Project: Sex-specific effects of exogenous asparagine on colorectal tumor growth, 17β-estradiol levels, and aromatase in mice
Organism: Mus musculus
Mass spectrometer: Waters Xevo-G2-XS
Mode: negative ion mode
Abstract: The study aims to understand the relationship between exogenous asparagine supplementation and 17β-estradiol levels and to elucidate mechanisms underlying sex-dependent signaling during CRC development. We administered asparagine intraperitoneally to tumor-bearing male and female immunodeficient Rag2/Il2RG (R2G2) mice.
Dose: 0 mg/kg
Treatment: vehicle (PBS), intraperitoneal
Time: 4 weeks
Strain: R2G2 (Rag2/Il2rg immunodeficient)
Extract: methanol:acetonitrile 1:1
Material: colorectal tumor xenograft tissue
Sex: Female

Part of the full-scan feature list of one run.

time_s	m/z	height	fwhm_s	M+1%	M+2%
72	285.207	1.6e3	3	-	-
72	952.731	1.6e3	19	-	-
72	358.154	1.3e3	21	-	-
72	232.027	1.3e3	7	-	-
72	955.750	1.1e3	5	58	-
72	267.195	1.1e3	3	-	-
73	437.200	9.0e3	8	-	-
73	904.611	3.7e3	42	-	-
73	285.096	3.5e3	13	-	-
73	964.768	2.1e3	37	-	-
73	876.589	1.7e3	5	-	-
73	702.536	1.6e3	9	-	-
73	392.225	1.2e3	14	-	-
73	1030.783	1.2e3	8	-	-
73	764.531	1.1e3	2	-	-
73	1015.784	1.1e3	26	-	-
73	1028.761	9.8e2	7	-	-
73	710.613	9.5e2	5	-	-
73	147.028	4.7e3	8	-	-
73	248.080	3.3e3	3	34	-
73	989.769	1.8e3	27	-	-
73	1010.751	1.1e3	7	-	-
73	767.515	1.0e3	2	-	-
73	791.520	9.7e2	4	-	-
73	980.764	4.2e3	34	-	-
73	936.738	1.8e3	14	66	-
73	409.207	1.7e3	8	-	-
73	940.762	1.3e3	17	-	-
73	189.002	1.0e3	30	-	-
74	357.151	7.3e3	23	-	-
74	191.054	2.3e3	15	-	-
74	779.545	1.7e3	3	60	-
74	1016.796	1.3e3	10	60	-
74	293.030	9.9e2	6	-	-
74	730.566	9.8e2	5	-	-
74	953.732	9.8e2	14	-	-
74	954.750	2.4e3	21	47	33
74	285.203	1.6e3	3	-	-
74	293.033	1.2e3	8	-	-
74	714.499	1.2e3	17	-	-
74	438.203	2.1e3	8	-	-
74	790.534	1.2e3	3	-	-
74	135.943	1.2e3	11	-	-
74	879.598	1.1e3	10	-	-
74	593.402	1.1e3	19	-	-
74	767.530	1.0e3	3	-	-
74	283.263	7.8e3	8	20	-
74	938.752	3.1e3	45	57	-
74	371.167	2.6e3	16	-	-
74	978.748	1.9e3	17	64	-
74	966.782	1.6e3	41	-	-
74	883.532	1.1e3	5	-	-
74	270.212	1.0e3	4	-	-
74	650.645	9.2e2	8	-	-
75	116.927	4.9e3	29	-	-
75	981.768	2.6e3	51	-	-
75	789.508	1.5e3	14	-	-
75	397.228	1.0e3	2	-	-
75	235.018	9.7e2	3	-	-
75	810.682	2.7e3	3	-	-
75	870.689	2.2e3	4	-	-
75	696.643	1.7e3	6	-	-
75	983.782	1.2e3	35	-	-
75	1100.851	1.2e3	15	-	-
75	754.526	1.1e3	3	-	-
75	743.518	5.3e3	7	-	-
75	285.207	1.6e3	2	-	-
75	952.742	1.5e3	3	-	-
75	764.522	1.1e3	4	-	-
75	254.144	1.0e3	5	-	-
76	860.581	2.8e3	10	-	-
76	1004.763	2.3e3	13	-	-
76	779.556	1.7e3	8	-	-
76	963.755	1.2e3	8	-	-
76	243.196	2.3e3	2	-	-
76	863.592	1.4e3	9	-	-
76	752.513	1.0e3	5	-	-
76	228.123	9.9e2	7	-	-
76	818.495	9.5e2	2	-	-
76	124.005	7.2e3	10	-	-
76	241.179	6.6e3	19	17	-
76	939.753	1.9e3	11	-	-
76	955.755	1.3e3	3	-	-
77	792.490	8.9e3	18	-	-
77	837.583	1.5e3	6	-	-
77	1098.835	1.5e3	15	72	-
77	497.165	1.5e3	26	-	-
77	886.607	1.2e3	8	-	-
77	715.490	1.1e3	6	-	-
77	115.038	3.3e3	26	-	-
77	840.650	9.6e2	8	-	-
77	377.244	5.3e3	20	-	-
77	700.527	2.8e3	6	-	-
77	954.746	2.1e3	18	-	-
77	79.956	1.5e3	58	-	-
77	733.498	1.2e3	10	-	-
77	842.656	9.8e2	3	-	-
77	255.085	9.5e2	13	-	-
78	199.131	2.1e3	18	-	-
78	983.790	1.1e3	3	-	-
78	405.276	3.6e3	16	-	-
78	763.545	1.4e3	2	-	-
78	423.170	1.2e3	7	-	-
78	248.580	1.2e3	4	-	-
78	718.538	1.3e3	3	-	-
78	874.671	1.2e3	1	-	-
79	239.164	4.4e3	11	19	-
79	1012.769	1.5e3	3	-	-
79	883.521	1.5e3	4	-	-
79	859.692	1.2e3	7	56	-
79	485.267	9.9e2	10	-	-
79	926.719	9.4e2	16	-	-
79	826.645	2.0e3	7	-	-
79	728.551	1.6e3	12	-	-
79	955.744	1.4e3	2	-	-
79	990.778	1.4e3	7	-	-
79	112.022	1.2e3	13	-	-
79	930.632	9.5e2	3	-	-
80	171.100	6.2e3	23	12	-
80	239.161	4.2e3	5	-	-
80	922.695	1.8e3	4	49	-
80	877.567	1.4e3	3	-	-
80	712.990	1.3e3	3	-	-
80	816.513	1.0e3	3	-	-
80	730.570	1.0e3	4	-	-
80	784.617	9.3e2	7	-	-
80	799.551	2.7e3	3	-	-
80	378.246	1.3e3	19	-	-
80	1009.796	1.1e3	29	-	-
80	232.027	1.1e3	6	-	-
80	918.668	9.6e2	14	-	-
80	790.521	1.1e3	4	-	-
80	1014.790	1.1e3	9	-	-
80	924.713	1.0e3	9	-	-
80	824.563	9.4e2	3	-	-
80	759.518	3.5e3	14	-	-
80	920.689	1.9e3	13	-	-
80	765.501	1.3e3	4	-	-
80	715.482	1.2e3	2	-	-
80	284.264	1.2e3	4	-	-
80	674.515	1.1e3	3	-	-
80	930.621	1.0e3	3	-	-
80	961.745	1.0e3	8	-	-
81	253.143	7.1e3	16	-	-
81	334.257	6.0e3	17	15	-
81	696.644	1.5e3	7	-	-
81	756.563	1.4e3	3	-	-
81	782.636	1.1e3	3	-	-
81	892.639	1.1e3	9	-	-
81	859.534	1.0e3	4	-	-
81	279.996	1.0e3	5	-	-
81	270.205	9.5e2	8	-	-
81	858.695	2.2e3	13	66	-
81	407.255	1.2e3	6	-	-
81	833.495	1.1e3	12	-	-
81	928.609	1.0e3	3	81	-
81	861.579	2.3e3	18	-	-
81	863.600	1.7e3	5	-	-
81	79.956	1.5e3	58	-	-
81	327.216	1.5e3	6	-	-
81	176.074	1.4e3	10	-	-
81	712.625	1.3e3	24	-	-
81	227.126	1.2e3	3	-	-
81	955.753	1.2e3	14	55	-
81	397.225	1.2e3	8	-	-
81	882.695	1.1e3	12	-	-
82	856.681	8.6e3	25	-	-
82	254.144	1.4e3	10	-	-
82	272.228	1.1e3	5	-	-
82	257.077	4.6e3	6	-	-
82	866.666	1.9e3	16	-	-
82	937.518	1.4e3	3	-	-
82	881.523	1.1e3	6	-	-
82	783.518	1.0e3	6	-	-
82	828.647	3.0e3	10	58	-
82	883.534	1.6e3	7	-	-
82	235.018	1.6e3	12	-	-
82	846.647	1.5e3	17	57	-
82	1012.770	1.1e3	4	-	-
83	743.489	8.3e3	14	-	-
83	890.632	1.7e3	3	-	-
83	840.649	1.4e3	6	-	-
83	764.561	1.1e3	4	-	-
83	767.528	9.8e2	3	-	-
83	218.029	9.7e2	4	-	-
83	463.280	7.6e3	22	-	-
83	808.662	6.2e3	24	53	-
83	257.074	4.8e3	7	-	-
83	852.652	4.3e3	17	-	-
83	857.686	4.2e3	26	-	-
83	871.659	3.8e3	17	65	-
83	700.563	3.2e3	12	-	-
83	873.670	2.5e3	9	-	-
83	803.579	2.1e3	3	-	-
83	779.562	1.8e3	4	-	-
83	807.649	1.6e3	13	-	-
83	978.744	1.4e3	3	72	-
83	921.690	1.2e3	12	-	-
83	248.580	1.1e3	10	-	-
83	467.308	1.1e3	8	-	-
